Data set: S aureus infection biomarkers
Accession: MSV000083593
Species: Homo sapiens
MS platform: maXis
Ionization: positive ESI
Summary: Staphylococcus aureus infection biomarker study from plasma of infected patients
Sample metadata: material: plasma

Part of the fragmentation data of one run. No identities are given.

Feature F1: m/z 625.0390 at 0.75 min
Peak,mass,intensity
1,393.9706,4
2,477.9905,7
3,540.0054,16
4,541.0077,5
5,558.0186,6
6,622.0285,100
7,623.0319,36

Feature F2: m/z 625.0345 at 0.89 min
Peak,mass,intensity
1,393.9712,5
2,477.9913,6
3,540.0045,16
4,558.0149,6
5,622.0295,100
6,623.0317,29

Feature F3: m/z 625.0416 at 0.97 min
Peak,mass,intensity
1,393.9706,4
2,477.9888,8
3,540.0054,16
4,541.0059,5
5,558.0175,6
6,622.0292,100
7,623.0327,35

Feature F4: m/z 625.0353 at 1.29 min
Peak,mass,intensity
1,393.9672,5
2,455.9882,4
3,477.9876,6
4,540.0052,15
5,558.0172,5
6,622.0288,100
7,623.0313,33

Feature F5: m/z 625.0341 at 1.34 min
Peak,mass,intensity
1,477.9894,7
2,540.0060,15
3,558.0167,5
4,622.0290,100
5,623.0303,33

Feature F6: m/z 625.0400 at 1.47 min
Peak,mass,intensity
1,393.9704,4
2,475.9940,4
3,477.9890,7
4,540.0046,17
5,541.0081,4
6,558.0167,7
7,622.0298,100
8,623.0304,33

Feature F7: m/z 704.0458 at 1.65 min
Peak,mass,intensity
1,601.9713,7
2,602.0274,10
3,643.9436,11
4,644.0125,100
5,645.0126,14
6,685.9513,5

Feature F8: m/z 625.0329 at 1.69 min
Peak,mass,intensity
1,393.9695,4
2,477.9878,6
3,540.0069,16
4,558.0172,6
5,622.0283,100
6,623.0312,30

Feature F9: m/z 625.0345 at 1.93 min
Peak,mass,intensity
1,393.9706,4
2,475.9921,5
3,477.9900,6
4,540.0061,15
5,558.0180,5
6,622.0286,100
7,623.0319,32

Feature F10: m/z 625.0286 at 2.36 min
Peak,mass,intensity
1,393.9697,5
2,475.9941,4
3,477.9881,7
4,540.0045,17
5,558.0155,6
6,622.0286,100
7,623.0325,33

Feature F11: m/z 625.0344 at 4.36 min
Peak,mass,intensity
1,393.9702,4
2,477.9886,7
3,540.0063,16
4,558.0132,5
5,622.0293,100
6,623.0328,30

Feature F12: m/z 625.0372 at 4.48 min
Peak,mass,intensity
1,393.9695,4
2,477.9887,7
3,540.0057,16
4,541.0098,4
5,558.0178,5
6,622.0289,100
7,623.0320,33

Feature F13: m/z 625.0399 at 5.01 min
Peak,mass,intensity
1,477.9884,7
2,540.0071,16
3,541.0075,5
4,558.0154,5
5,622.0292,100
6,623.0313,33

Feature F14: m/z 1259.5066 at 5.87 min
Peak,mass,intensity
1,120.0815,10
2,136.0747,18
3,147.0761,10
4,223.1091,14
5,248.1242,34
6,269.1251,9
7,270.1407,20
8,288.1473,16
9,297.1579,9
10,398.2112,15
11,416.2105,100
12,417.2123,23
13,440.2137,18
14,702.3456,11

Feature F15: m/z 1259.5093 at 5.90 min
Peak,mass,intensity
1,120.0802,11
2,130.0496,11
3,136.0736,13
4,147.0759,15
5,230.1120,7
6,248.1245,37
7,270.1405,12
8,311.1692,9
9,381.1728,10
10,398.1991,22
11,416.2167,100
12,417.2159,12
13,440.2159,11
14,441.2076,11

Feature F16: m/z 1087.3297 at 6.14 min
Peak,mass,intensity
1,120.0776,57
2,129.0992,20
3,136.0736,55
4,147.0735,26
5,169.0984,28
6,201.1196,26
7,216.1009,23
8,230.1159,24
9,234.1251,20
10,248.1227,21
11,270.1413,47
12,288.1562,100
13,416.2102,68
14,440.2117,29

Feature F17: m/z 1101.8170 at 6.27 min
Peak,mass,intensity
1,120.0792,63
2,129.0997,22
3,136.0750,72
4,147.0755,37
5,229.1157,30
6,230.1132,19
7,234.1245,16
8,248.1232,61
9,262.1195,18
10,270.1448,43
11,283.1481,19
12,398.2067,29
13,416.2132,100
14,440.2106,22

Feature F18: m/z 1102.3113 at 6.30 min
Peak,mass,intensity
1,120.0803,33
2,136.0756,48
3,141.1013,24
4,147.0763,31
5,169.0955,23
6,216.0988,18
7,230.1092,15
8,248.1240,47
9,252.1344,16
10,270.1460,31
11,400.2194,19
12,416.2116,100
13,440.2139,34
14,702.3389,17

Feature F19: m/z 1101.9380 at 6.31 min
Peak,mass,intensity
1,120.0793,32
2,129.1019,17
3,136.0740,39
4,137.0776,18
5,147.0757,22
6,169.0979,11
7,201.1185,11
8,248.1237,28
9,270.1402,13
10,379.1588,12
11,398.2061,19
12,416.2120,100
13,417.2159,18
14,440.2144,26

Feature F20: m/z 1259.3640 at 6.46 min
Peak,mass,intensity
1,120.0811,18
2,130.0502,11
3,136.0739,12
4,147.0752,21
5,201.1202,13
6,230.1142,11
7,248.1252,48
8,270.1418,19
9,311.1407,11
10,398.1978,13
11,399.1983,11
12,416.2137,100
13,417.2187,25
14,440.2121,26

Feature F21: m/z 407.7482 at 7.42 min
Peak,mass,intensity
1,93.0671,7
2,124.9991,10
3,163.0132,6
4,179.0189,8
5,184.0701,100
6,185.0715,10
7,189.0012,6
8,262.2513,11
9,264.2444,9
10,264.2714,10
11,265.2669,7
12,313.2047,8
13,335.1709,7
14,343.1902,7

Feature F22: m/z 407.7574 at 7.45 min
Peak,mass,intensity
1,93.0591,10
2,116.9884,8
3,125.0000,16
4,163.0129,17
5,170.9767,6
6,184.0714,100
7,189.0156,8
8,239.0556,6
9,262.2467,13
10,264.2716,10
11,331.2114,10
12,334.1678,7
13,336.1560,6
14,355.1843,7

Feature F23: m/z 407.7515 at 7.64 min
Peak,mass,intensity
1,86.0918,6
2,124.9979,13
3,142.9961,6
4,163.0158,18
5,170.9965,9
6,176.9855,7
7,183.0323,10
8,184.0739,100
9,189.0046,11
10,190.9995,6
11,205.0158,8
12,223.0770,6
13,262.2485,32
14,264.2694,17

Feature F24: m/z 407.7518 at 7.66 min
Peak,mass,intensity
1,124.9981,17
2,163.0157,35
3,184.0726,100
4,185.0045,9
5,185.0730,8
6,186.0817,10
7,189.0067,14
8,190.9975,7
9,200.0275,6
10,262.2499,17
11,263.2538,10
12,264.2671,15
13,334.1702,17
14,335.1710,9

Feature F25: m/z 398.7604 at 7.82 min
Peak,mass,intensity
1,125.0016,14
2,133.9687,9
3,163.0131,24
4,184.0727,41
5,198.9617,11
6,247.9304,10
7,262.2518,10
8,264.2703,9
9,313.2022,13
10,319.1960,21
11,331.2156,23
12,337.2042,100
13,338.2085,15
14,339.2278,20

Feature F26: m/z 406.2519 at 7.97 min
Peak,mass,intensity
1,125.0001,26
2,163.0140,27
3,174.9879,24
4,183.0278,9
5,184.0714,100
6,185.0091,12
7,189.0051,23
8,190.9979,14
9,199.0226,11
10,213.0452,10
11,262.2506,11
12,264.2679,10
13,334.1710,13
14,352.1784,12

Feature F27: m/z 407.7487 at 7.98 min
Peak,mass,intensity
1,86.0961,19
2,124.9985,26
3,140.9836,11
4,163.0166,35
5,169.0190,10
6,174.9879,18
7,184.0727,100
8,185.0078,12
9,189.0029,14
10,190.9996,16
11,203.0235,14
12,262.2496,15
13,264.2674,18
14,334.1684,19

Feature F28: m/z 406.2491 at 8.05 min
Peak,mass,intensity
1,98.9823,12
2,124.9988,24
3,140.9806,10
4,163.0148,27
5,170.9986,9
6,171.0298,9
7,174.9884,14
8,181.0214,10
9,184.0729,100
10,185.0108,11
11,189.0055,16
12,262.2550,15
13,264.2695,12
14,334.1727,12

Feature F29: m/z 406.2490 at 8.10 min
Peak,mass,intensity
1,124.9982,36
2,140.9822,9
3,157.0150,12
4,163.0132,26
5,169.0155,11
6,170.9952,11
7,174.9907,20
8,181.0230,9
9,184.0718,100
10,185.0103,21
11,189.0043,28
12,199.0220,10
13,262.2543,11
14,334.1684,11

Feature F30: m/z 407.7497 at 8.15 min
Peak,mass,intensity
1,86.0949,15
2,124.9977,28
3,157.0156,11
4,163.0135,32
5,170.9924,9
6,174.9893,15
7,181.0250,11
8,184.0719,100
9,185.0076,11
10,185.0757,13
11,189.0039,29
12,262.2497,13
13,264.2630,16
14,335.1741,9

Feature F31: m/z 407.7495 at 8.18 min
Peak,mass,intensity
1,86.0961,9
2,98.9824,9
3,102.0911,10
4,124.9983,20
5,163.0146,43
6,174.9895,11
7,184.0723,100
8,185.0070,14
9,189.0045,21
10,190.9994,12
11,203.0209,10
12,262.2483,13
13,264.2660,17
14,334.1692,12

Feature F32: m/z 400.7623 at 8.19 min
Peak,mass,intensity
1,124.9993,12
2,133.9728,7
3,163.0073,8
4,184.0728,100
5,185.0791,11
6,247.9261,6
7,258.0018,9
8,264.2705,12
9,321.2066,7
10,331.2121,6
11,337.1617,7
12,337.2033,35
13,338.2036,7
14,339.2189,14

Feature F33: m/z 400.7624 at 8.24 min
Peak,mass,intensity
1,86.0952,5
2,125.0003,13
3,171.0296,5
4,184.0719,100
5,185.0772,9
6,189.0427,5
7,196.0220,5
8,216.9834,6
9,236.0541,4
10,319.1974,5
11,331.2089,5
12,337.2010,19
13,338.2112,7
14,339.2159,13

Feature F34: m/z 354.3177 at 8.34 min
Peak,mass,intensity
1,86.0957,7
2,124.9998,18
3,184.0719,100
4,185.0720,8
5,236.2353,6
6,264.2671,48
7,265.2719,8

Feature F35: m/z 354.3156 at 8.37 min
Peak,mass,intensity
1,86.0972,7
2,125.0000,15
3,184.0727,100
4,236.2369,7
5,264.2667,44
6,265.2716,13

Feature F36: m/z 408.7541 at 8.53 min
Peak,mass,intensity
1,86.0998,17
2,124.9962,22
3,130.9980,10
4,157.0171,14
5,163.0148,43
6,171.0302,10
7,174.9895,21
8,184.0719,100
9,185.0137,10
10,189.0052,21
11,203.0120,9
12,217.0354,11
13,262.2448,17
14,264.2643,15

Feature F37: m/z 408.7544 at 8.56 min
Peak,mass,intensity
1,98.9865,8
2,124.9982,18
3,130.9980,12
4,163.0164,40
5,174.9890,11
6,181.0229,11
7,184.0721,100
8,185.0073,9
9,185.0657,9
10,189.0067,27
11,203.0253,17
12,217.0441,8
13,262.2491,28
14,264.2616,14

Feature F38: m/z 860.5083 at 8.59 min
Peak,mass,intensity
1,104.1026,7
2,146.9822,5
3,184.0727,100
4,185.0744,9
5,265.9800,6
6,268.0056,41
7,269.0063,9
8,283.9960,67
9,284.9992,17
10,285.9978,6
11,322.0138,19
12,478.3260,15
13,577.5161,15
14,603.5249,14

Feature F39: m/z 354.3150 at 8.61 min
Peak,mass,intensity
1,77.0058,5
2,86.0779,4
3,92.0597,6
4,98.9880,12
5,104.0913,5
6,124.9977,22
7,184.0710,100
8,185.0761,13
9,236.2379,14
10,256.2646,5
11,264.2678,55
12,265.2752,5

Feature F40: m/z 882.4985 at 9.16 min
Peak,mass,intensity
1,184.0724,100
2,185.0758,12
3,282.0049,5
4,283.0154,8
5,283.9958,15
6,305.9781,89
7,306.9785,10
8,307.9824,8
9,603.5212,4
10,880.4889,5
11,882.4940,8

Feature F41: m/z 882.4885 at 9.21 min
Peak,mass,intensity
1,184.0729,100
2,185.0732,18
3,268.0043,6
4,283.0172,15
5,283.9931,19
6,284.9961,5
7,303.9833,6
8,305.9247,4
9,305.9807,95
10,306.9795,23
11,313.2737,6
12,478.3269,6
13,578.5349,5
14,882.4924,13

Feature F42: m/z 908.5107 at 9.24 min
Peak,mass,intensity
1,104.0943,4
2,184.0717,31
3,266.9887,5
4,267.9995,6
5,283.0192,30
6,283.9903,12
7,305.9792,100
8,306.9838,24
9,307.9790,4
10,905.4769,5
11,908.5115,11

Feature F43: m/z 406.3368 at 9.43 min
Peak,mass,intensity
1,87.1010,5
2,124.9990,6
3,184.0730,100
4,185.0772,6
5,262.2506,40
6,263.2591,10
7,264.2654,14

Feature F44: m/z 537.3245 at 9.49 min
Peak,mass,intensity
1,253.0394,83
2,254.0466,12
3,282.2794,33
4,283.2846,8
5,299.3008,6
6,309.1030,100
7,310.1065,18
8,327.1139,9
9,365.1656,89
10,366.1670,22
11,383.1734,5
12,421.2340,9
13,422.2311,5
14,499.2707,11

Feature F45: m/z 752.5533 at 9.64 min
Peak,mass,intensity
1,146.9800,17
2,184.0717,100
3,361.2701,12
4,571.4609,5
5,695.4512,6

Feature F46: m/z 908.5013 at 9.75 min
Peak,mass,intensity
1,104.1058,4
2,184.0720,9
3,283.0198,18
4,283.9958,13
5,305.9793,100
6,306.9811,10
7,307.9769,4
8,906.4819,4
9,906.5448,5
10,908.5130,16

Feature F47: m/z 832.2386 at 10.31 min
Peak,mass,intensity
1,149.0453,21
2,167.0525,20
3,225.0427,26
4,239.0950,65
5,281.0476,18
6,285.0023,13
7,299.0591,68
8,355.0696,100
9,356.0665,34
10,357.0650,15
11,359.0253,32
12,373.0761,20
13,415.0346,19
14,429.0920,13

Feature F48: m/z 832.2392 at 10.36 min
Peak,mass,intensity
1,167.0567,33
2,239.0957,64
3,281.0497,14
4,285.0078,14
5,299.0606,78
6,300.0628,13
7,301.0570,13
8,355.0682,100
9,356.0711,30
10,357.0674,16
11,359.0250,32
12,360.0336,12
13,415.0388,18
14,429.0887,19

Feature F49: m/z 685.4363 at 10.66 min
Peak,mass,intensity
1,543.2305,5
2,685.4343,100

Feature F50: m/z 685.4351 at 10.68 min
Peak,mass,intensity
1,685.4355,100

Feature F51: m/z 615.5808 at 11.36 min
Peak,mass,intensity
1,559.5168,11
2,615.5780,100

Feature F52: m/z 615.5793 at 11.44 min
Peak,mass,intensity
1,615.4496,5
2,615.4855,5
3,615.5804,100
